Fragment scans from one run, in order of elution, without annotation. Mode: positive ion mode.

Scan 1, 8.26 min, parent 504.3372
236.126:999 445.315:750 190.116:738 444.304:581 388.243:523 337.200:430 332.180:413 444.351:407 254.134:378 502.338:378 174.965:372 478.326:372 363.211:366 501.295:360 234.116:354 123.114:349 278.073:349 392.199:349 273.769:320 417.794:314 225.164:296 168.948:285 403.319:285 263.165:273 502.244:273 441.436:267 501.341:267 200.103:262

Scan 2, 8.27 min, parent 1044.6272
221.175:999 659.288:881 250.178:825 405.335:739 408.298:608 362.301:478 222.176:428 386.874:391 757.557:385 409.202:366 404.284:360 267.173:354 248.163:341 294.160:335 409.302:304 108.041:298 406.274:298 364.288:285 406.231:285 641.158:279 810.248:279 409.417:273 612.510:273 406.313:267 135.865:261 184.073:261 236.052:261 240.074:261

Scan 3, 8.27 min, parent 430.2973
430.292:999 339.283:262 387.240:198 381.294:147 335.213:143 133.094:132 247.966:132 393.267:124 373.303:119 428.296:117 388.255:115 147.122:111 271.235:111 263.158:109 371.036:104 295.203:102 268.293:100 357.244:100 393.161:100 427.741:100 298.103:98 313.225:96 177.004:94 339.310:94 208.949:92 340.257:89 385.784:89 405.245:89

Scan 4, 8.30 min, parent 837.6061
184.079:999 837.594:719 769.559:677 726.560:644 653.578:634 436.745:623 158.958:580 250.188:580 523.706:580 226.970:559 430.299:548 449.364:548 301.214:516 453.292:483 251.120:473 512.257:473 577.527:473 707.499:473 549.261:462 147.105:451 288.920:451 479.318:451 504.373:451 578.509:451 223.163:440 579.590:430 666.436:430 347.177:408

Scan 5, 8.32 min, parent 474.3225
474.317:999 381.293:286 382.299:264 124.081:246 266.180:238 464.312:229 371.757:224 418.335:224 431.289:224 437.327:224 472.408:220 472.368:216 193.081:198 338.913:198 365.200:198 419.245:198 135.006:194 195.100:194 306.229:194 386.765:194 387.234:194 404.186:194 407.210:194 472.336:194 317.210:189 371.324:189 216.244:185 324.232:185

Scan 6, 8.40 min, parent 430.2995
319.162:999 295.196:815 374.231:788 318.171:669 375.308:522 93.048:513 345.275:495 313.212:486 233.112:477 375.196:449 177.011:440 199.146:440 244.096:431 363.169:422 147.078:412 326.277:412 262.105:394 331.210:394 333.172:394 183.896:376 341.179:376 350.207:376 158.959:367 311.292:367 97.976:357 313.157:357 317.210:357 149.011:348

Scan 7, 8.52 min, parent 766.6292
184.073:999 221.174:486 250.177:447 266.172:273 236.160:150 408.312:124 195.001:107 222.181:96 730.484:96 185.079:95 248.164:92 362.300:89 707.500:89 150.088:87 361.267:87 249.176:85 220.171:81 251.172:76 154.960:73 385.232:73 708.484:73 709.463:72 757.580:72 409.289:70 107.890:69 413.260:69 162.953:68 186.076:68

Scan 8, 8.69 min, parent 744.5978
184.074:999 385.232:158 185.076:112 146.983:100 124.998:90 381.298:85 669.474:75 186.078:64 742.538:62 605.547:57 735.566:55 385.266:51 734.574:51 432.269:50 697.473:47 744.589:44 683.458:41 195.005:40 226.958:40 138.053:39 135.021:38 126.842:37 742.408:37 147.991:37 148.934:37 267.112:36 386.254:36 160.207:35

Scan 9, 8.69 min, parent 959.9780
756.546:999 757.543:274 293.136:225 377.271:225 450.274:225 826.568:211 432.455:207 581.368:207 606.948:207 380.774:203 351.212:198 826.517:198 578.213:189 605.406:189 560.375:185 686.835:180 957.439:175 158.971:166 535.338:166 543.836:166 618.658:166 249.104:162 276.940:162 886.469:162 923.572:162 322.105:153 396.100:153 747.999:153

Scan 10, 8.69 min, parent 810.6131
184.073:999 207.995:159 185.084:139 750.546:137 186.073:136 808.582:112 105.075:111 775.005:97 806.568:97 494.251:96 152.156:94 628.609:94 292.119:89 451.309:87 728.609:87 757.547:85 388.216:84 742.515:82 525.779:79 642.494:79 733.485:79 146.983:77 331.153:75 559.457:75 311.015:74 391.200:74 578.543:74 740.573:74

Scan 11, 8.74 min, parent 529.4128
255.134:999 208.757:980 101.056:960 287.084:960 113.061:941 242.223:922 332.258:884 375.215:884 253.204:845 269.140:845 445.452:845 219.148:826 313.200:826 344.253:826 464.254:826 484.158:826 485.393:826 185.079:807 179.077:787 191.056:787 377.217:787 513.361:787 469.414:768 85.996:749 344.924:749 453.072:749 457.323:749 67.067:730

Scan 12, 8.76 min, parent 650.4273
650.433:999 650.421:731 590.401:657 117.086:527 193.087:481 351.193:481 158.967:462 357.219:462 365.194:462 383.153:462 568.418:462 223.084:453 226.953:453 125.059:444 396.279:444 140.065:435 569.406:426 584.499:426 184.101:407 295.179:407 385.250:407 554.367:407 620.906:407 149.099:398 249.189:398 291.084:389 321.146:389 647.487:389

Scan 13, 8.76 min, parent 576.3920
243.944:999 522.162:999 573.458:912 421.265:894 532.283:876 574.526:859 398.848:841 133.085:824 371.788:824 539.395:824 253.286:789 466.245:789 191.127:771 226.960:754 349.259:754 385.234:754 544.997:754 177.103:736 221.128:736 275.150:736 232.137:718 363.170:718 437.178:718 364.266:701 404.287:701 483.257:701 556.448:684 354.342:666

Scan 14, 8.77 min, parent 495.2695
495.262:999 493.386:385 343.235:310 158.966:295 190.090:295 123.082:281 348.301:267 320.217:253 136.081:249 111.078:244 141.161:235 111.116:230 193.081:230 269.248:230 256.279:220 492.361:220 221.125:216 363.257:216 477.262:216 135.002:211 299.262:211 411.354:211 125.133:206 180.066:206 226.949:206 431.236:206 181.177:202 309.145:202

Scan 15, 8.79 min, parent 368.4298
368.425:999 89.946:174 133.099:160 356.907:160 309.117:148 157.094:145 111.088:142 139.113:139 74.997:131 146.099:131 281.249:131 309.006:131 137.135:125 127.107:122 162.093:119 108.054:116 295.189:113 344.201:110 197.075:105 163.079:99 252.076:93 312.184:87 325.200:87 277.179:81 349.203:70 149.133:67 217.914:29

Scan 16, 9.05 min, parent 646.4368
646.428:999 644.399:440 223.097:139 586.410:129 643.475:103 262.148:101 589.367:98 320.140:97 491.523:97 587.415:93 643.548:93 247.206:87 280.153:86 306.156:84 320.323:83 368.021:83 292.160:80 539.274:80 640.369:80 169.095:78 264.768:78 72.027:77 280.036:77 301.108:75 365.143:75 531.361:75 537.254:75 208.120:74

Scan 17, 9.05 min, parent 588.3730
554.367:999 554.866:652 586.052:305 586.380:305 226.973:277 586.412:263 247.825:239 296.766:239 321.174:239 130.160:225 277.182:225 554.025:220 586.519:220 235.072:216 249.126:216 502.280:211 586.563:211 207.097:206 387.245:206 584.874:206 586.452:206 247.078:202 475.699:202 490.439:202 198.823:197 585.551:197 299.137:192 445.360:192

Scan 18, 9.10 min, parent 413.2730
301.139:999 189.018:726 171.006:534 302.151:165 369.235:137 181.086:128 116.053:119 147.124:119 341.232:119 183.136:117 324.232:115 315.145:101 411.188:101 74.983:99 189.055:99 298.337:96 91.859:94 93.029:94 154.113:92 190.021:89 347.258:89 99.063:87 123.112:85 297.119:85 149.128:82 323.180:82 411.328:82 411.361:82

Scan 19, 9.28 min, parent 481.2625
413.267:999 279.158:831 478.321:725 113.145:557 301.141:539 128.961:521 221.081:504 313.214:477 391.275:469 197.114:460 462.235:460 251.161:451 283.096:451 481.260:424 186.999:416 51.994:398 177.166:389 479.288:389 263.143:380 479.354:380 367.201:371 478.359:371 194.138:362 307.142:362 331.230:362 414.249:354 207.120:345 176.114:327

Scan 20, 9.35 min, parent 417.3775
299.203:999 301.212:980 235.094:925 278.889:925 316.856:906 263.904:870 205.127:833 415.356:833 247.128:777 357.226:758 279.155:740 403.240:740 246.219:721 162.957:703 307.096:703 359.218:684 195.056:666 401.254:666 415.311:666 219.902:647 333.205:647 369.242:647 403.171:629 361.266:611 415.250:611 331.190:592 317.161:574 401.317:518

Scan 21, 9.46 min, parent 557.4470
555.434:999 218.930:866 213.106:837 233.156:808 388.883:764 458.459:764 293.129:749 165.053:720 288.920:690 459.430:690 303.192:676 389.284:676 487.221:676 140.154:661 414.169:661 419.377:646 171.066:632 464.923:632 323.777:617 413.413:617 501.305:617 509.427:617 308.921:602 403.132:602 238.161:588 471.471:588 542.590:588 226.943:573

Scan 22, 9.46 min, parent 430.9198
226.951:999 158.962:500 193.090:421 429.335:421 301.132:385 387.246:378 347.040:371 428.234:364 291.151:350 429.402:350 330.748:343 293.160:328 58.015:314 286.151:314 319.217:307 429.285:307 373.303:300 365.127:293 233.159:285 235.262:285 233.113:278 119.091:271 207.177:271 188.118:264 361.270:264 228.969:257 358.181:257 227.953:250

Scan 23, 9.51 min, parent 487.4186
485.400:999 293.180:503 228.233:487 355.983:462 429.315:438 401.290:429 279.128:421 165.086:413 326.283:413 158.967:380 451.085:380 476.376:380 132.986:372 427.273:372 403.312:355 149.140:347 213.002:347 365.439:347 438.039:347 419.304:330 427.466:330 164.147:322 216.911:322 281.135:322 289.207:322 469.337:322 449.313:314 347.770:306

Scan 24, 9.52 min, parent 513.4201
513.415:999 256.267:935 128.140:267 257.273:262 311.201:249 226.945:244 104.049:239 123.075:239 208.134:235 446.414:235 510.851:235 379.243:230 153.960:226 140.102:216 110.845:212 240.913:212 223.090:207 508.924:207 511.831:207 312.294:203 471.441:198 283.263:193 365.192:193 427.355:193 313.172:189 379.185:189 447.322:189 503.475:184

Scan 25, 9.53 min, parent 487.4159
487.413:999 485.307:170 485.400:147 178.126:121 485.264:117 442.382:114 294.858:112 249.108:104 357.222:101 472.716:101 116.079:97 301.146:97 153.092:95 200.073:95 472.361:95 348.353:93 276.924:91 330.290:91 139.832:86 167.056:84 441.316:84 445.343:84 257.302:82 280.299:82 407.752:80 413.347:80 217.110:78 261.140:78

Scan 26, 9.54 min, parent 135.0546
121.089:999 106.064:431 107.068:328 79.006:264 123.075:216

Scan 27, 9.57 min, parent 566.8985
226.954:999 184.070:804 158.964:703 564.380:686 181.051:533 213.068:517 181.087:474 267.122:466 282.193:466 310.282:440 177.047:415 531.494:415 209.085:406 211.192:398 263.117:398 329.174:398 210.061:390 565.354:390 227.951:381 326.089:381 202.128:372 281.159:372 564.809:372 150.130:364 277.139:364 470.298:364 563.353:364 251.123:356

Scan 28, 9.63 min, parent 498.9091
158.963:999 226.947:740 496.327:562 431.212:553 191.067:544 146.984:526 497.278:464 223.206:455 422.261:446 228.958:437 271.134:437 403.308:419 90.979:392 227.948:384 311.285:384 318.089:384 347.229:384 338.291:366 416.447:366 212.240:357 443.231:357 159.978:348 203.962:348 399.324:348 439.359:348 335.150:339 111.038:330 125.022:330

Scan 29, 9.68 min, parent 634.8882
226.951:999 362.927:837 323.159:449 405.243:426 109.106:410 375.316:387 631.500:380 633.356:380 522.816:372 295.217:364 377.337:364 576.355:356 634.886:356 225.108:349 227.955:349 459.311:349 630.375:349 237.132:341 520.881:325 245.128:318 394.183:310 433.374:310 520.037:310 153.053:302 183.101:302 333.230:302 535.472:294 577.334:294

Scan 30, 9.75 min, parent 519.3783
407.236:999 517.403:264 335.215:188 218.119:162 291.287:159 407.334:159 307.185:156 408.245:156 369.747:154 235.176:151 323.795:148 251.094:145 296.115:145 127.073:142 458.424:142 277.145:139 312.373:139 351.172:139 405.190:136 268.971:133 462.337:133 265.133:130 203.099:127 294.158:127 406.143:127 420.877:127 447.317:127 461.328:127

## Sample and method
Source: Homo sapiens
MS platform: maXis
Preparation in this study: UPLC separation with high-resolution qTOF MS on a Bruker maXis.
Sample: material: sputum; method: UPLC, Bruker maXis; clinical group: cystic fibrosis
Study: UPLC May 2014 CF Sputum
